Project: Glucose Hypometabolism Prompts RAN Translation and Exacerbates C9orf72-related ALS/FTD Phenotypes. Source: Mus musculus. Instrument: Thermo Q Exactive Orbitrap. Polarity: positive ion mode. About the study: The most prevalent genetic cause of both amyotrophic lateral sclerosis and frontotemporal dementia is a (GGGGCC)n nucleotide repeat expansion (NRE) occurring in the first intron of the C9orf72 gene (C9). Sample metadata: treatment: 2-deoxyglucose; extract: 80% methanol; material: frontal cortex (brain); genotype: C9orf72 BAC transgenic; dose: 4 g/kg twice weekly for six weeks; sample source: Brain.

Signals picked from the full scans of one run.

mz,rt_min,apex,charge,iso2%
170.128,1.49,4.5e4,-,-
399.249,1.83,1.8e5,-,-
554.338,1.85,1.4e5,-,-
377.261,1.85,1.3e5,-,-
434.311,1.85,1.2e5,-,-
606.380,1.85,1.1e5,-,-
713.778,1.87,4.0e5,3,-
551.601,1.87,2.8e5,-,-
700.106,1.87,2.6e5,-,-
627.399,1.87,2.3e5,-,-
72.822,1.87,2.1e5,-,-
381.211,1.87,2.0e5,-,-
562.609,1.87,1.8e5,-,-
495.634,1.87,1.3e5,-,-
91.166,1.87,1.3e5,-,-
71.228,1.87,1.2e5,-,-
98.393,1.87,1.1e5,-,-
88.609,1.90,4.1e5,-,-
572.863,1.90,3.4e5,2,-
576.355,1.90,3.2e5,-,-
71.154,1.90,3.0e5,-,-
71.192,1.90,3.0e5,-,-
509.996,1.90,2.9e5,-,-
583.868,1.90,2.8e5,2,-
78.824,1.90,2.8e5,-,-
91.111,1.90,2.5e5,-,-
93.501,1.90,2.4e5,-,-
496.819,1.90,2.3e5,-,-
72.785,1.90,2.2e5,-,-
594.875,1.90,2.1e5,-,-
81.383,1.90,2.0e5,-,-
445.230,1.90,1.7e5,-,-
83.829,1.90,1.6e5,-,-
83.772,1.90,1.6e5,-,-
755.976,1.90,1.5e5,-,-
88.663,1.90,1.3e5,-,-
96.002,1.90,1.3e5,-,-
74.416,1.90,1.1e5,-,-
98.448,1.90,8.8e4,-,-
573.114,1.92,5.2e5,-,-
496.569,1.92,4.8e5,-,-
755.474,1.92,4.5e5,-,-
376.258,1.92,4.4e5,-,-
532.001,1.92,4.3e5,-,-
728.455,1.92,4.3e5,3,-
83.773,1.92,3.8e5,-,-
743.128,1.92,3.4e5,3,-
91.055,1.92,3.2e5,-,-
86.219,1.92,3.1e5,-,-
88.665,1.92,3.1e5,-,-
76.378,1.92,3.0e5,-,-
546.678,1.92,2.8e5,3,-
532.667,1.92,2.8e5,-,-
473.967,1.92,2.8e5,-,-
509.976,1.92,2.1e5,-,-
86.162,1.92,2.0e5,-,-
711.921,1.92,1.9e5,-,-
576.028,1.92,1.5e5,-,-
524.652,1.92,1.1e5,-,-
71.191,1.92,1.0e5,-,-
93.555,1.92,1.0e5,-,-
93.499,1.92,1.0e5,-,-
583.351,1.92,9.7e4,-,-
96.001,1.92,8.6e4,-,-
72.859,1.92,8.1e4,-,-
83.717,1.94,5.3e5,-,-
561.855,1.94,4.9e5,2,-
473.298,1.94,4.7e5,-,-
517.325,1.94,4.6e5,3,-
458.620,1.94,4.5e5,3,-
487.973,1.94,4.5e5,3,-
974.603,1.94,4.3e5,-,-
540.846,1.94,2.8e5,-,-
601.383,1.94,2.8e5,-,-
83.716,1.94,2.2e5,-,-
496.974,1.94,2.1e5,-,-
95.947,1.94,2.0e5,-,-
81.326,1.94,1.9e5,-,-
482.296,1.94,1.9e5,3,-
78.880,1.94,1.8e5,-,-
88.608,1.94,1.7e5,-,-
91.054,1.94,1.3e5,-,-
562.019,1.94,1.1e5,-,-
598.362,1.94,1.1e5,-,-
81.382,1.94,9.9e4,-,-
88.719,1.94,9.1e4,-,-
74.453,1.94,8.9e4,-,-
360.310,1.94,8.9e4,-,-
81.327,1.96,5.1e5,-,-
73.990,1.96,5.1e5,-,-
529.588,1.96,5.0e5,-,-
76.435,1.96,4.9e5,-,-
71.544,1.96,4.7e5,-,-
78.881,1.96,4.5e5,-,-
86.163,1.96,4.4e5,-,-
568.697,1.96,3.2e5,-,-
73.933,1.96,3.0e5,-,-
71.487,1.96,3.0e5,-,-
495.301,1.96,2.2e5,-,-
73.988,1.96,2.1e5,-,-
76.434,1.96,2.1e5,-,-
71.543,1.96,2.1e5,-,-
78.937,1.96,2.1e5,-,-
93.557,1.96,1.9e5,-,-
88.721,1.96,1.8e5,-,-
71.229,1.96,1.1e5,-,-
83.828,1.96,8.1e4,-,-
777.488,1.98,4.3e5,-,-
443.947,1.98,3.2e5,3,-
81.270,1.98,2.6e5,-,-
450.960,1.98,2.3e5,-,-
74.045,1.98,2.2e5,-,-
452.944,1.98,2.1e5,3,-
700.440,1.98,2.0e5,-,-
76.491,1.98,2.0e5,-,-
71.599,1.98,1.8e5,-,-
91.109,1.98,1.3e5,-,-
86.275,1.98,1.2e5,-,-
86.218,1.98,1.2e5,-,-
442.336,2.00,5.2e5,1,-
645.410,2.00,5.1e5,-,-
195.137,2.00,3.6e5,-,-
410.730,2.00,3.3e5,-,-
367.268,2.00,2.6e5,-,-
561.686,2.00,2.2e5,-,-
689.937,2.00,1.8e5,-,-
667.895,2.00,1.5e5,-,-
639.908,2.00,7.2e4,-,-
473.631,2.02,5.3e5,-,-
222.169,2.02,5.0e5,-,-
625.907,2.02,4.9e5,-,-
434.230,2.02,4.1e5,-,-
304.174,2.02,2.7e5,-,-
289.236,2.02,2.6e5,-,-
639.407,2.02,2.4e5,-,-
514.738,2.02,1.8e5,-,-
78.936,2.02,9.0e4,-,-
366.284,2.04,3.1e5,-,-
553.844,2.04,2.6e5,-,-
332.278,2.04,2.5e5,-,-
348.149,2.04,2.3e5,-,-
423.775,2.04,2.2e5,-,-
240.231,2.04,2.2e5,-,-
960.590,2.04,2.2e5,-,-
547.892,2.04,2.1e5,-,-
310.221,2.04,1.3e5,-,-
379.287,2.04,7.9e4,-,-
191.164,2.06,4.9e5,-,-
391.314,2.06,4.6e5,-,-
332.295,2.06,3.1e5,-,-
527.847,2.06,2.2e5,-,-
526.868,2.06,2.0e5,-,-
540.883,2.06,1.8e5,-,-
235.153,2.06,1.6e5,-,-
265.200,2.06,1.5e5,-,-
603.354,2.06,1.1e5,-,-
228.195,2.08,5.0e5,-,-
401.260,2.08,4.8e5,2,-
377.298,2.08,3.7e5,-,-
626.926,2.08,3.6e5,-,-
271.114,2.08,3.3e5,-,-
534.843,2.08,2.6e5,-,-
532.332,2.08,2.5e5,-,-
570.383,2.08,1.8e5,-,-
318.138,2.08,1.7e5,-,-
381.229,2.08,1.5e5,-,-
456.206,2.10,3.9e5,-,-
379.248,2.10,3.5e5,2,-
249.169,2.10,2.7e5,-,-
163.111,2.10,2.1e5,-,-
324.237,2.10,2.0e5,-,-
547.344,2.10,1.4e5,-,-
252.180,2.10,1.0e5,-,-
236.148,2.12,4.1e5,-,-
332.315,2.12,3.5e5,-,-
173.080,2.12,3.0e5,-,-
550.849,2.12,3.0e5,-,-
458.623,2.12,2.7e5,-,-
758.471,2.12,2.7e5,-,-
507.841,2.12,2.6e5,-,-
500.328,2.12,2.2e5,-,-
340.232,2.12,2.0e5,-,-
323.205,2.12,1.8e5,-,-
501.334,2.12,1.8e5,-,-
784.486,2.12,1.5e5,-,-
916.565,2.12,1.4e5,-,-
386.252,2.12,1.4e5,-,-
426.233,2.14,4.1e5,-,-
224.185,2.14,4.0e5,-,-
219.122,2.14,2.6e5,-,-
113.059,2.14,2.6e5,-,-
588.106,2.14,2.4e5,-,-
587.856,2.14,2.4e5,2,-
740.461,2.14,2.3e5,-,-
383.263,2.14,2.0e5,-,-
240.195,2.14,1.9e5,-,-
175.132,2.14,1.9e5,-,-
413.271,2.14,1.9e5,-,-
520.361,2.14,1.8e5,-,-
537.355,2.14,1.7e5,-,-
247.153,2.14,1.7e5,-,-
266.195,2.14,1.6e5,-,-
222.185,2.14,1.4e5,-,-
490.849,2.14,1.3e5,-,-
240.180,2.14,1.2e5,-,-
385.216,2.14,1.2e5,-,-
289.286,2.14,9.6e4,-,-
491.851,2.17,4.2e5,-,-
400.289,2.17,4.0e5,-,-
243.206,2.17,3.3e5,-,-
331.208,2.17,3.2e5,-,-
652.409,2.17,2.5e5,1,-
565.362,2.17,2.2e5,-,-
265.164,2.17,1.9e5,-,-
312.237,2.17,1.8e5,-,-
192.174,2.17,1.5e5,-,-
238.099,2.17,1.3e5,-,-
696.435,2.19,2.9e5,-,-
534.866,2.19,2.8e5,-,-
544.850,2.19,2.4e5,-,-
607.890,2.19,2.0e5,-,-
261.132,2.19,1.9e5,-,-
686.444,2.19,1.8e5,-,-
301.125,2.19,1.7e5,-,-
603.905,2.19,1.6e5,-,-
566.863,2.19,1.5e5,-,-
349.268,2.19,1.2e5,-,-
115.075,2.19,1.1e5,-,-
214.180,2.19,1.1e5,-,-
150.127,2.19,1.0e5,-,-
519.861,2.21,5.0e5,-,-
608.383,2.21,4.1e5,1,-
191.127,2.21,3.8e5,-,-
296.169,2.21,3.0e5,-,-
208.154,2.21,2.8e5,-,-
208.169,2.21,2.5e5,-,-
194.153,2.21,2.2e5,-,-
633.389,2.21,2.0e5,-,-
748.955,2.21,2.0e5,2,-
555.377,2.21,1.7e5,-,-
364.287,2.21,1.6e5,-,-
551.857,2.21,1.5e5,-,-
211.132,2.21,1.4e5,-,-
209.153,2.21,1.1e5,-,-
242.174,2.21,1.1e5,-,-
683.769,2.21,1.1e5,-,-
604.912,2.21,1.1e5,-,-
564.357,2.23,5.3e5,-,-
516.340,2.23,4.7e5,2,-
304.284,2.23,4.5e5,1,-
227.163,2.23,4.2e5,-,-
424.946,2.23,3.1e5,-,-
536.853,2.23,2.9e5,-,-
229.190,2.23,2.2e5,-,-
299.161,2.23,2.0e5,-,-
216.195,2.23,1.7e5,-,-
302.268,2.23,1.6e5,-,-
180.101,2.23,1.5e5,-,-
434.808,2.23,1.5e5,-,-
206.153,2.23,1.2e5,-,-
758.972,2.23,9.7e4,-,-
577.390,2.23,9.5e4,-,-
441.200,2.25,4.0e5,1,-
483.334,2.25,3.1e5,2,-
487.318,2.25,2.5e5,2,-
563.347,2.25,2.1e5,3,-
552.822,2.25,2.0e5,-,-
471.306,2.25,1.8e5,-,-
198.185,2.25,1.8e5,-,-
212.200,2.25,1.5e5,-,-
240.143,2.25,1.4e5,-,-
224.164,2.25,1.1e5,-,-
236.164,2.25,1.1e5,-,-
149.117,2.27,3.4e5,-,-
136.112,2.27,2.3e5,-,-
226.179,2.27,1.7e5,-,-
463.182,2.27,1.6e5,-,-
146.117,2.27,1.5e5,-,-
202.122,2.27,1.1e5,-,-
422.336,2.27,7.6e4,-,-
226.164,2.29,2.5e5,-,-
425.280,2.29,1.7e5,-,-
191.142,2.29,1.7e5,-,-
206.138,2.29,1.3e5,-,-
523.236,2.29,1.3e5,-,-
241.227,2.29,1.1e5,-,-
208.133,2.29,1.1e5,-,-
463.318,2.29,1.0e5,-,-
117.091,2.31,3.1e5,-,-
207.123,2.31,2.5e5,-,-
158.117,2.31,2.0e5,-,-
229.104,2.31,1.7e5,-,-
480.812,2.31,1.6e5,-,-
521.829,2.31,1.5e5,-,-
541.363,2.31,1.4e5,-,-
268.175,2.31,1.3e5,-,-
583.890,2.31,1.3e5,-,-
239.211,2.31,1.3e5,-,-
168.138,2.31,1.3e5,-,-
170.153,2.31,1.3e5,-,-
611.901,2.31,1.3e5,-,-
511.845,2.31,1.2e5,-,-
320.294,2.31,1.0e5,-,-
200.128,2.31,8.4e4,-,-
200.164,2.31,8.3e4,-,-
564.862,2.31,8.2e4,-,-
223.153,2.33,4.3e5,-,-
167.154,2.33,3.5e5,-,-
180.138,2.33,2.6e5,-,-
545.352,2.33,1.5e5,-,-
224.149,2.33,1.4e5,-,-
411.190,2.33,1.4e5,-,-
184.133,2.33,1.3e5,-,-
196.133,2.33,1.1e5,-,-
181.133,2.33,9.3e4,-,-
559.855,2.33,8.1e4,-,-
322.217,2.35,1.0e5,-,-
112.087,2.35,9.2e4,-,-
223.216,2.35,8.3e4,-,-
176.107,2.35,7.7e4,-,-
214.143,2.35,6.8e4,-,-
186.185,2.35,6.0e4,-,-
165.112,2.38,4.6e5,-,-
135.101,2.38,2.8e5,-,-
182.138,2.38,2.3e5,-,-
327.200,2.38,1.6e5,-,-
274.273,2.38,1.2e5,-,-
210.148,2.38,9.5e4,-,-
427.800,2.38,7.6e4,-,-
284.206,2.40,4.2e5,-,-
267.179,2.40,4.0e5,-,-
289.161,2.40,3.0e5,-,-
187.122,2.40,1.6e5,-,-
530.834,2.40,1.4e5,-,-
499.816,2.40,1.0e5,-,-
253.227,2.40,9.2e4,-,-
286.237,2.40,8.9e4,-,-
166.122,2.42,2.8e5,-,-
591.887,2.42,1.4e5,2,-
187.144,2.42,1.2e5,-,-
153.102,2.42,1.0e5,-,-
202.143,2.42,8.1e4,-,-
423.013,2.42,6.6e4,-,-
225.195,2.44,2.0e5,-,-
548.371,2.44,1.3e5,-,-
271.059,2.44,1.1e5,-,-
634.414,2.44,1.1e5,-,-
211.144,2.44,1.0e5,-,-
173.107,2.44,9.7e4,-,-
258.278,2.44,9.0e4,-,-
180.080,2.44,7.7e4,-,-
283.174,2.46,4.6e5,-,-
321.236,2.46,4.0e5,-,-
570.853,2.46,3.3e5,2,-
305.156,2.46,8.1e4,-,-
139.123,2.48,3.7e5,-,-
179.127,2.48,2.9e5,-,-
196.154,2.48,1.9e5,-,-
182.117,2.48,1.0e5,-,-
470.293,2.48,1.0e5,-,-
201.109,2.48,6.5e4,-,-
100.112,2.48,6.4e4,-,-
120.081,2.48,5.2e4,-,-
209.138,2.50,3.4e5,-,-
246.242,2.50,1.6e5,-,-
162.091,2.50,1.1e5,-,-
126.091,2.50,1.1e5,-,-
616.901,2.50,1.0e5,-,-
637.389,2.50,7.2e4,-,-
199.144,2.50,6.9e4,-,-
188.128,2.50,6.8e4,-,-
154.086,2.50,5.7e4,-,-
263.191,2.50,4.8e4,-,-
298.215,2.53,3.8e5,1,-
152.107,2.53,3.8e5,-,-
209.201,2.53,3.2e5,-,-
370.258,2.53,3.0e5,1,-
140.107,2.53,2.2e5,-,-
380.281,2.53,1.7e5,-,-
211.180,2.53,1.7e5,-,-
511.554,2.53,1.6e5,-,-
329.224,2.53,1.6e5,-,-
143.106,2.53,1.4e5,-,-
434.948,2.53,9.2e4,-,-
412.271,2.53,9.0e4,-,-
196.096,2.53,8.9e4,-,-
681.736,2.53,8.3e4,-,-
662.937,2.53,6.5e4,-,-
344.278,2.53,6.3e4,-,-
225.159,2.53,5.9e4,-,-
353.271,2.53,5.9e4,-,-
366.266,2.55,2.5e5,-,-
154.122,2.55,2.2e5,-,-
533.849,2.55,1.9e5,-,-
682.738,2.55,1.7e5,-,-
512.557,2.55,1.6e5,-,-
531.815,2.55,9.0e4,-,-
225.109,2.55,7.5e4,-,-
294.205,2.55,7.0e4,-,-
576.882,2.55,6.6e4,-,-
